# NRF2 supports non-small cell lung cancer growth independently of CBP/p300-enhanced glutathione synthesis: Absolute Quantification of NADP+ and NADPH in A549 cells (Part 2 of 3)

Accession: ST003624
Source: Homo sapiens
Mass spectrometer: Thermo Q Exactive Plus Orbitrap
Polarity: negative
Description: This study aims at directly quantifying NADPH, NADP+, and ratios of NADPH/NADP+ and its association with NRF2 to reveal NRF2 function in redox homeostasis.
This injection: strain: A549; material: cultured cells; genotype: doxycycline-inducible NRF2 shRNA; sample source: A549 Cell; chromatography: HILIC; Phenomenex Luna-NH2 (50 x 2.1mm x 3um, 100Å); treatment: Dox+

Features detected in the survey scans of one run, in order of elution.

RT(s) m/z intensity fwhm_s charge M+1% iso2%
27 183.014 1.4e5 3 - - -
27 510.315 1.4e5 3 - - -
27 743.974 1.3e5 2 - - -
27 413.278 2.7e5 4 - - -
27 200.130 2.6e5 5 - - -
27 242.151 2.0e5 4 - - -
27 415.246 1.8e5 3 - - -
27 598.420 1.1e5 3 - - -
28 389.266 6.6e5 4 - - -
28 92.026 3.8e5 5 - - -
28 470.217 1.7e5 3 - - -
28 496.283 1.5e5 4 - - -
28 510.298 1.5e5 4 - - -
28 233.155 1.3e5 2 - - -
28 198.104 1.9e5 3 - - -
28 125.036 1.9e5 3 - - -
28 217.101 1.1e5 3 - - -
28 297.135 4.6e5 4 - - -
28 172.082 3.4e5 2 - - -
28 277.123 1.6e5 3 - - -
28 336.964 1.2e5 2 - - -
29 201.123 7.8e5 4 - - -
29 193.054 7.3e5 5 - - -
29 245.151 6.9e5 5 - - -
29 176.043 5.1e5 5 - - -
29 199.146 4.6e5 4 - - -
29 172.081 3.8e5 2 - - -
29 257.070 3.6e5 5 - - -
29 477.287 3.3e5 2 - - -
29 357.156 3.2e5 3 - - -
29 226.135 3.1e5 3 - - -
29 239.033 2.8e5 3 - - -
29 211.065 2.1e5 3 - - -
29 268.182 2.1e5 5 - - -
29 406.249 2.1e5 4 - - -
29 253.075 1.9e5 3 - - -
29 176.930 1.9e5 2 - - -
29 187.107 1.7e5 4 - - -
29 301.167 1.7e5 2 - - -
29 181.135 1.6e5 4 - - -
29 567.320 1.5e5 4 - - -
29 100.934 1.5e5 2 - - -
29 131.062 1.4e5 4 - - -
29 156.945 1.4e5 2 - - -
29 540.326 1.3e5 2 - - -
29 431.295 1.1e5 3 - - -
29 186.974 1.1e5 2 - - -
29 317.162 9.9e4 2 - - -
29 271.086 1.5e6 5 1 12 -
29 285.101 1.2e6 5 - - -
29 500.279 1.1e6 2 1 33 -
29 342.088 7.8e5 2 - - -
29 213.056 4.6e5 2 - - -
29 172.096 3.9e5 3 - - -
29 241.075 3.7e5 2 - - -
29 425.180 3.2e5 2 - - -
29 464.314 2.6e5 2 - - -
29 174.060 2.4e5 5 - - -
29 181.054 2.3e5 2 - - -
29 551.325 2.2e5 4 - - -
29 439.195 2.0e5 2 - - -
29 518.968 1.8e5 5 3 74 -
29 232.966 1.4e5 5 - - -
29 436.965 1.3e5 2 - - -
29 320.164 1.0e5 2 - - -
29 296.083 1.5e6 2 1 14 -
29 207.070 1.0e6 5 - - -
29 436.284 8.3e5 2 1 22 -
29 107.037 6.1e5 2 - - -
29 524.279 5.9e5 2 - - -
29 478.294 5.1e5 2 - - -
29 235.182 4.2e5 2 - - -
29 480.310 3.7e5 2 - - -
29 119.017 3.5e5 6 - - -
29 257.047 3.3e5 5 - - -
29 452.279 2.6e5 1 - - -
29 567.355 2.2e5 4 - - -
29 582.283 2.0e5 1 - - -
29 462.299 1.8e5 2 - - -
29 254.091 1.7e5 3 - - -
29 682.974 1.7e5 6 - - -
29 303.147 1.3e5 2 - - -
29 173.108 9.7e4 2 - - -
30 331.000 1.3e6 15 - - -
30 189.008 2.0e5 3 - - -
30 265.017 1.9e5 2 - - -
30 505.319 1.6e5 3 - - -
30 328.985 1.7e6 9 - - -
30 276.992 1.2e6 20 - - -
30 495.008 1.0e6 14 - - -
30 532.984 7.9e5 6 - - -
30 680.958 5.0e5 4 - - -
30 368.977 4.1e5 7 - - -
30 112.052 4.0e5 3 - - -
30 268.104 2.9e5 4 - - -
30 385.009 2.0e5 2 - - -
30 116.973 1.5e5 6 - - -
30 105.046 1.3e5 3 - - -
30 358.995 1.1e6 17 - - -
30 478.975 9.4e5 14 - - -
30 388.156 7.0e5 2 - - -
30 450.981 6.3e5 6 - - -
30 762.962 4.7e5 4 - - -
30 620.969 3.0e5 2 - - -
30 545.974 2.4e5 4 - - -
30 579.967 2.1e5 3 - - -
30 717.016 2.0e5 3 - - -
30 63.891 1.9e5 2 - - -
30 647.973 1.8e5 2 - - -
30 71.015 1.5e5 8 - - -
30 413.003 1.4e6 11 - - -
30 614.987 1.0e6 4 - - -
30 248.997 9.2e5 8 - - -
30 485.025 8.7e5 5 - - -
30 627.977 7.3e5 3 - - -
30 696.990 7.1e5 11 - - -
30 661.971 4.2e5 3 - - -
30 635.993 3.7e5 10 - - -
30 277.028 3.3e5 2 - - -
30 653.989 2.9e5 3 - - -
30 702.973 2.2e5 4 - - -
30 359.032 1.9e5 2 - - -
30 740.979 1.9e5 3 - - -
30 190.010 1.8e5 3 - - -
30 585.008 1.6e5 8 - - -
30 636.495 1.3e5 2 - - -
30 764.977 1.1e5 2 - - -
31 594.991 7.1e5 2 - - -
31 326.111 6.3e5 3 - - -
31 601.981 3.9e5 3 - - -
31 165.077 2.8e5 4 - - -
31 272.013 1.1e6 11 - - -
31 113.022 6.9e5 4 - - -
31 586.976 5.4e5 3 1 47 -
31 108.007 5.3e5 12 - - -
31 778.994 4.9e5 3 - - -
31 471.009 3.6e5 12 - - -
31 364.123 3.5e5 4 - - -
31 567.988 6.2e5 3 - - -
31 844.966 5.5e5 3 1 30 -
31 526.986 4.2e5 3 - - -
31 117.260 3.7e5 2 - - -
31 70.339 2.8e5 4 - - -
31 61.339 2.8e5 4 - - -
32 122.023 4.5e5 8 - - -
32 140.992 3.1e5 3 - - -
32 860.995 2.9e5 3 - - -
32 141.041 2.6e5 5 - - -
32 511.025 3.8e5 5 - - -
32 140.963 2.7e5 3 - - -
32 600.026 2.4e5 3 - - -
32 70.340 1.7e6 2 - - -
32 206.005 7.3e5 10 - - -
32 79.452 6.4e5 2 - - -
32 802.518 5.2e5 6 - - -
32 141.042 4.2e5 9 - - -
32 813.038 3.3e5 7 - - -
32 309.174 3.0e5 1 - - -
32 70.452 2.3e5 2 - - -
33 141.008 1.6e6 8 - - -
33 809.526 1.2e6 5 2 50 -
33 141.028 1.1e6 8 - - -
33 813.997 5.9e5 2 - - -
33 82.003 4.6e5 5 - - -
33 223.002 4.5e5 5 - - -
33 403.021 4.0e5 10 - - -
33 710.026 2.9e5 4 - - -
33 743.975 2.8e5 4 - - -
33 740.004 1.6e6 8 1 30 -
33 604.016 1.4e6 7 - - -
33 523.001 1.1e6 10 - - -
33 325.184 5.8e5 2 - - -
33 728.024 5.6e5 5 - - -
33 862.507 5.3e5 6 - - -
33 881.051 5.1e5 4 - - -
33 761.516 5.1e5 6 - - -
33 872.040 4.7e5 6 - - -
33 749.534 4.7e5 6 - - -
33 611.278 3.7e5 2 - - -
33 365.032 3.0e5 5 - - -
33 88.564 2.8e5 2 - - -
33 142.016 2.7e5 3 - - -
33 650.493 2.6e5 3 - - -
33 62.187 2.6e5 7 - - -
33 467.005 2.0e5 3 - - -
33 365.268 1.8e6 2 1 21 -
33 151.062 1.4e6 5 - - -
33 720.012 1.2e6 5 - - -
33 529.273 6.9e5 2 - - -
33 143.035 5.7e5 6 - - -
33 636.044 5.6e5 5 - - -
33 265.148 5.3e5 2 - - -
33 699.002 4.4e5 6 - - -
33 854.997 4.1e5 8 - - -
33 765.013 3.7e5 3 - - -
33 64.808 2.2e5 6 - - -
33 219.008 1.9e5 2 - - -
33 87.009 1.8e5 2 - - -
34 702.027 1.2e6 6 - - -
34 838.546 1.0e6 4 - - -
